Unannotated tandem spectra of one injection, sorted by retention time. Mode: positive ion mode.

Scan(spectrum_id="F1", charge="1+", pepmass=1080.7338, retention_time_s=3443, mass_to_charge=[1062.8962, 918.7717, 900.8812, 738.7129, 594.7035, 576.6688], I=[100.0, 8.7, 10.1, 5.3, 7.8, 39.1])

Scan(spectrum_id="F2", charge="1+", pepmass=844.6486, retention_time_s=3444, mass_to_charge=[827.7992, 826.8357, 800.6182, 786.8312, 785.7734, 784.7297, 660.3332, 659.7067, 658.8276, 657.7933, 619.7077, 184.0946], I=[5.0, 20.9, 7.8, 28.8, 9.5, 4.3, 6.8, 100.0, 19.7, 10.3, 6.0, 11.0])

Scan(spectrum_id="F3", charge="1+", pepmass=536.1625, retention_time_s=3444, mass_to_charge=[415.0354, 359.0275, 344.9755, 341.0168, 326.9643, 299.0609, 281.0504, 239.0945, 225.0423, 223.0631, 221.0839, 167.0550, 149.0445], I=[37.0, 16.6, 26.5, 7.1, 3.1, 100.0, 54.2, 6.9, 4.1, 9.8, 10.3, 20.8, 50.7])

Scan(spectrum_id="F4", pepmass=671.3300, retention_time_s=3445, mass_to_charge=[654.2987, 653.1157, 342.0961, 341.1721, 340.0421, 296.3282, 295.3195], I=[100.0, 11.0, 10.5, 5.0, 8.5, 17.2, 48.1])

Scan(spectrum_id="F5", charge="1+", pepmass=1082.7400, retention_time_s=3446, mass_to_charge=[1065.5609, 1064.8073, 943.1080, 920.9080, 902.8058, 740.6432, 596.6600, 595.7866, 578.5989, 577.7207, 576.6936, 498.4502], I=[3.9, 100.0, 3.1, 7.7, 8.1, 11.6, 8.3, 4.2, 16.7, 20.2, 14.6, 5.8])

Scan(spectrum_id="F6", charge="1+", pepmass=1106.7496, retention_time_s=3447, mass_to_charge=[1089.8945, 1088.9631, 1063.0565, 1047.9385, 1047.0935, 975.6412, 949.9764, 944.5906, 942.9268, 942.0444, 926.9652, 879.0308, 822.6537, 784.4968, 783.0461, 768.7864, 764.6571, 763.9146, 620.7010, 619.5100, 605.1882, 602.6825, 601.8716, 600.6071, 555.2180, 523.1750, 457.3732, 453.3435, 426.7368, 309.3265, 284.7447], I=[6.3, 28.9, 20.4, 24.3, 16.5, 27.7, 8.7, 100.0, 54.0, 7.4, 8.8, 10.1, 8.2, 7.6, 7.7, 5.4, 19.7, 10.7, 34.0, 47.5, 6.9, 39.9, 7.4, 9.8, 12.4, 4.8, 8.7, 6.2, 11.0, 14.3, 11.5])

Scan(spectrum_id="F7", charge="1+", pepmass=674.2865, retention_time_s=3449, mass_to_charge=[657.6187, 656.6875, 655.9352, 644.7474, 390.2980, 365.1733, 364.2676, 311.2511], I=[9.2, 38.8, 8.1, 3.3, 4.7, 3.4, 100.0, 20.3])

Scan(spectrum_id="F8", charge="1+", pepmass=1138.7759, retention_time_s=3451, mass_to_charge=[1120.8936, 1081.0300, 1062.8335, 976.8453, 965.8765, 958.7043, 924.8163, 849.8473, 814.9136, 790.8313, 787.7748, 756.5015, 748.6201, 745.6643, 704.6884, 697.6486, 694.6747, 652.8617, 651.8477, 650.8677, 642.7343, 614.3534, 576.6384, 552.3699, 498.5776, 390.4240, 310.2917], I=[27.8, 31.8, 57.3, 100.0, 21.3, 15.9, 22.6, 14.9, 29.8, 15.9, 18.3, 8.7, 7.3, 9.0, 4.8, 29.2, 8.2, 79.9, 20.8, 4.4, 16.3, 15.7, 91.7, 16.5, 11.6, 7.4, 9.8])

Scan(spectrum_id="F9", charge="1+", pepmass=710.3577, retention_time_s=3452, mass_to_charge=[667.4644, 293.3025, 292.2993, 268.2897, 267.2868, 266.2836, 264.2676, 184.0727, 164.0080], I=[4.2, 15.4, 13.7, 6.8, 89.1, 100.0, 15.5, 3.1, 4.0])

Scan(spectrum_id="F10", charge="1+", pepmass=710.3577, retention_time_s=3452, mass_to_charge=[693.7169, 692.7783, 691.8519, 675.6123, 674.7180, 667.6525, 666.7231, 664.5356, 654.5337, 653.6718, 652.8234, 651.6331, 650.6368, 649.4257, 623.6433, 611.6290, 597.5850, 587.0137, 585.7380, 569.6818, 548.7568, 532.7351, 530.6493, 525.5027, 468.5370, 453.4511, 445.4294, 421.5032, 386.3229, 380.2073, 365.3232, 355.2953, 350.3711, 267.3107, 266.3090, 184.1508], I=[13.7, 45.4, 19.4, 5.5, 3.6, 73.8, 10.9, 3.5, 7.5, 7.6, 13.0, 5.1, 6.1, 6.4, 5.9, 5.4, 3.9, 3.6, 3.8, 7.8, 8.6, 7.7, 43.9, 3.7, 4.1, 6.7, 3.7, 5.6, 6.6, 4.3, 4.0, 3.7, 3.5, 92.5, 100.0, 6.2])

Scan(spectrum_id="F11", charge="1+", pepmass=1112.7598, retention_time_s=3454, mass_to_charge=[1096.0325, 1095.0909, 1069.1151, 1058.8737, 1055.0195, 1038.2220, 1032.7336, 1032.0986, 1015.2496, 952.0364, 950.9944, 904.9155, 868.7722, 813.9445, 763.7347, 728.8461, 662.6470, 626.9699, 618.8159, 608.4866, 600.5896, 546.2878, 536.2413, 528.6950, 508.7090, 500.5038, 498.6766, 488.5660, 428.3464, 421.2781, 264.8541], I=[16.5, 100.0, 15.8, 4.6, 8.7, 15.3, 11.1, 47.6, 17.4, 14.9, 26.6, 8.5, 18.7, 7.5, 22.1, 7.3, 11.4, 74.4, 9.9, 25.3, 11.3, 7.2, 5.2, 6.7, 10.6, 33.6, 21.0, 20.9, 11.5, 7.4, 7.7])

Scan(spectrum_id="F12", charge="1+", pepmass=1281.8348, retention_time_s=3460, mass_to_charge=[1272.3058, 1264.2590, 1221.9722, 1221.0957, 1182.0892, 1172.5824, 1161.9456, 1078.7970, 1037.8289, 1029.7416, 1021.9589, 1014.1771, 990.9729, 850.8586, 808.8965, 776.8353, 766.8440, 762.9497, 744.9729, 741.6350, 737.9513, 719.6654, 691.4361, 591.9775, 577.7048, 264.1582], I=[22.2, 45.8, 23.3, 18.1, 17.0, 26.2, 15.0, 22.7, 16.3, 23.4, 17.4, 18.1, 100.0, 27.2, 7.5, 24.4, 16.0, 10.6, 7.1, 19.9, 6.2, 23.4, 5.2, 7.7, 23.6, 7.2])

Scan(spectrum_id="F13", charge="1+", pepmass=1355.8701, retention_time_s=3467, mass_to_charge=[1340.9685, 1338.6262, 1324.0881, 1312.2742, 1295.0493, 1279.0640, 1268.2560, 1202.3719, 1192.9307, 1152.9604, 1150.9944, 1149.9178, 1137.0430, 1117.1494, 1073.8036, 1064.9722, 1030.9387, 1024.2482, 1019.8516, 991.8375, 991.0684, 989.9363, 988.9235, 972.7567, 895.9666, 784.2428, 772.8108, 771.7708, 760.6792, 752.5851, 725.7743, 670.4398, 666.8181, 657.9351, 649.5779, 521.3162], I=[21.5, 40.7, 7.6, 6.9, 13.8, 9.3, 26.6, 16.1, 5.2, 66.6, 14.1, 5.6, 10.6, 10.5, 12.9, 100.0, 4.3, 9.0, 4.6, 6.7, 27.4, 25.6, 41.0, 12.5, 9.9, 10.3, 5.9, 3.1, 10.3, 7.0, 5.7, 6.6, 52.0, 11.1, 17.7, 8.8])

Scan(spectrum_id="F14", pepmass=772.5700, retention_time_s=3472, mass_to_charge=[729.5487, 632.3256, 631.6395, 630.6664, 629.6777, 184.9764, 184.0357], I=[6.5, 5.0, 100.0, 15.8, 7.1, 12.4, 56.4])

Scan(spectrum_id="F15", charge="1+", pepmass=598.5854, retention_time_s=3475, mass_to_charge=[582.8629, 581.5344, 580.7285, 580.0094, 563.1433, 552.5917, 543.3771, 542.4402, 540.8043, 539.6186, 522.8179, 515.7580, 511.4832, 483.7466, 482.5583, 468.9977, 463.3453, 454.4729, 426.4837, 418.3868, 398.4568, 316.3322, 301.3703], I=[4.8, 51.7, 100.0, 12.8, 9.1, 11.5, 4.2, 25.9, 17.4, 4.5, 3.3, 4.0, 3.3, 3.0, 4.0, 3.2, 3.7, 4.3, 20.7, 3.5, 6.5, 3.5, 4.5])

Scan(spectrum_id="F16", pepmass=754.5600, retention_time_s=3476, mass_to_charge=[392.2824, 391.2790, 390.2756, 365.2948, 364.2915, 363.2885, 293.3019, 292.2991, 109.1010, 95.0853], I=[9.5, 18.5, 10.9, 62.7, 100.0, 55.0, 4.4, 3.9, 3.3, 6.1])

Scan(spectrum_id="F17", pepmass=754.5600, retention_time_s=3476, mass_to_charge=[736.7118, 735.7189, 695.5713, 613.6313, 392.2923, 391.3152, 390.3564, 366.3712, 365.3295, 364.3385, 363.3424], I=[32.5, 4.1, 4.0, 6.0, 53.8, 100.0, 67.2, 3.3, 22.9, 33.5, 17.9])

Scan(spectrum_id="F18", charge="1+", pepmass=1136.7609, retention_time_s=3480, mass_to_charge=[1119.1295, 1105.0880, 1100.9976, 1092.1771, 1079.4061, 1077.4796, 1063.0676, 1034.6377, 1033.8987, 1017.8849, 975.9917, 974.8909, 974.0504, 967.6569, 879.7549, 876.8062, 865.6317, 864.5631, 846.9991, 831.7203, 830.9050, 819.1349, 812.8262, 798.6768, 793.7494, 770.7239, 766.9545, 763.7540, 724.9534, 650.8195, 648.8049, 632.7686, 587.3943], I=[100.0, 30.6, 14.0, 12.4, 22.9, 44.9, 30.5, 29.5, 24.5, 27.0, 19.3, 43.9, 19.5, 12.6, 20.4, 13.4, 42.4, 22.5, 20.5, 33.1, 15.8, 14.2, 21.9, 19.8, 22.2, 20.4, 12.3, 36.8, 33.0, 99.7, 6.7, 38.1, 5.6])

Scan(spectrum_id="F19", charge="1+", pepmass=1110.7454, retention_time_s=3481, mass_to_charge=[1094.4028, 1093.1598, 1083.4642, 1066.9081, 1064.8312, 1051.2803, 1036.7855, 1021.7219, 984.6105, 982.9510, 942.8264, 830.6007, 786.9321, 775.0793, 720.9677, 624.8779, 567.6807, 498.4848, 497.5897], I=[84.1, 100.0, 19.3, 16.6, 12.0, 27.7, 9.9, 24.7, 12.0, 14.4, 10.2, 24.1, 14.9, 29.2, 11.8, 10.7, 20.5, 99.5, 19.5])

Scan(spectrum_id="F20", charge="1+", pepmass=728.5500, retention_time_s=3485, mass_to_charge=[710.6729, 709.6771, 587.6744, 366.3005, 365.3168, 364.3567, 363.3641], I=[26.4, 22.9, 6.2, 31.0, 90.8, 100.0, 16.0])

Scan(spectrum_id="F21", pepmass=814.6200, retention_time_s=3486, mass_to_charge=[629.6225, 185.9820, 184.9811, 184.0225], I=[26.2, 9.3, 28.1, 100.0])

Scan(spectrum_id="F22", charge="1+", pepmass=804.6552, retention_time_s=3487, mass_to_charge=[186.0771, 185.0764, 184.0727, 164.0091, 124.9997], I=[17.7, 23.6, 100.0, 3.6, 7.9])

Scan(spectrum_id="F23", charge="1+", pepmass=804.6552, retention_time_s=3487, mass_to_charge=[787.7085, 786.7645, 761.6797, 746.6602, 745.7820, 743.7797, 664.3909, 663.6581, 620.3511, 619.6707, 605.6912, 442.3076, 186.1643, 185.0950, 184.0282], I=[7.3, 18.6, 17.2, 11.6, 21.9, 4.0, 4.4, 100.0, 7.2, 69.5, 19.3, 3.1, 3.4, 4.8, 18.4])

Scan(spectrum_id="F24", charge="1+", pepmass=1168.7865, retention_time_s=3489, mass_to_charge=[1152.4321, 1150.9929, 1150.0564, 1133.0691, 1069.4680, 1006.8574, 1004.9402, 897.3251, 844.8698, 826.8597, 808.9705, 760.8594, 757.7155, 724.6528, 715.7480, 706.8431, 682.8914, 664.9006, 648.0857, 644.6902, 608.4269, 528.3060], I=[6.6, 28.2, 15.1, 4.9, 10.1, 30.2, 4.4, 8.0, 100.0, 12.4, 18.0, 4.3, 4.6, 12.2, 13.1, 4.6, 31.8, 7.2, 4.8, 7.9, 7.9, 6.3])

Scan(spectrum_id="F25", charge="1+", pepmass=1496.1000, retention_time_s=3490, mass_to_charge=[992.9545, 770.6846, 769.9339, 726.7365, 629.6772, 628.6593, 603.6582, 364.2758, 363.3608], I=[14.1, 83.0, 10.6, 27.2, 100.0, 4.5, 3.4, 6.5, 3.7])

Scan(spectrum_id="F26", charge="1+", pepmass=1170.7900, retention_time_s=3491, mass_to_charge=[1154.1145, 1153.0386, 1135.0751, 1127.5922, 1126.0748, 1111.9147, 1111.1976, 1095.0063, 1057.9897, 1029.1926, 1009.8768, 1008.9282, 1007.8734, 846.9229, 846.2965, 844.6663, 810.7689, 808.9630, 788.7313, 786.8944, 769.7051, 761.9263, 744.9176, 684.8228, 683.8659, 682.9846, 681.3607, 666.7319, 665.7820, 664.7902, 626.7156, 624.7875, 547.2292, 301.2924, 300.3222], I=[3.9, 100.0, 8.0, 9.4, 8.1, 25.6, 3.8, 5.8, 4.3, 6.7, 32.0, 76.5, 13.1, 21.3, 31.1, 6.5, 13.9, 20.7, 4.7, 6.7, 3.7, 4.5, 3.3, 27.1, 26.4, 19.1, 8.9, 16.2, 13.1, 13.3, 10.1, 9.5, 6.4, 9.5, 9.7])

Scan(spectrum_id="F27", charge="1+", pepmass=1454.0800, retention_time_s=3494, mass_to_charge=[950.9629, 950.1681, 949.2279, 752.8148, 728.6755, 727.7206, 726.6450, 710.7426, 709.8444, 702.6734, 587.7664, 586.7270, 585.6360, 390.3370, 366.3145, 365.3672, 364.3617, 363.4221], I=[27.4, 17.6, 7.8, 16.6, 60.2, 100.0, 81.5, 4.1, 5.3, 5.2, 6.1, 14.9, 12.7, 5.3, 4.4, 23.8, 44.8, 10.8])

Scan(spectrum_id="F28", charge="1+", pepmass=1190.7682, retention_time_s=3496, mass_to_charge=[1190.7705, 1029.7152, 1028.7190], I=[100.0, 1.0, 10.3])

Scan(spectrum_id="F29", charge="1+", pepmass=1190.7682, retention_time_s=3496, mass_to_charge=[1029.9292, 1028.9490], I=[22.0, 100.0])

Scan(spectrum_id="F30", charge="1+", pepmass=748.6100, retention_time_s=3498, mass_to_charge=[705.5521, 625.6055, 607.5917, 483.3216, 386.2682, 186.0063, 184.9768, 184.0217], I=[100.0, 6.2, 14.2, 3.4, 6.1, 5.1, 19.1, 68.9])

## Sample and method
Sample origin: Homo sapiens
Acquired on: LTQ Orbitrap Velos
Preparation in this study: MPLEx chloroform/methanol extraction; lipid (organic) phase analysed by LC-MS/MS on LTQ Orbitrap Velos, positive mode, HSS T3 column.
Material: primary human airway epithelial cells
Extract: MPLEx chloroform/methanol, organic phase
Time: 12 h
Method: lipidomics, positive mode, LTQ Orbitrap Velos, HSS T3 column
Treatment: mock infection
Project: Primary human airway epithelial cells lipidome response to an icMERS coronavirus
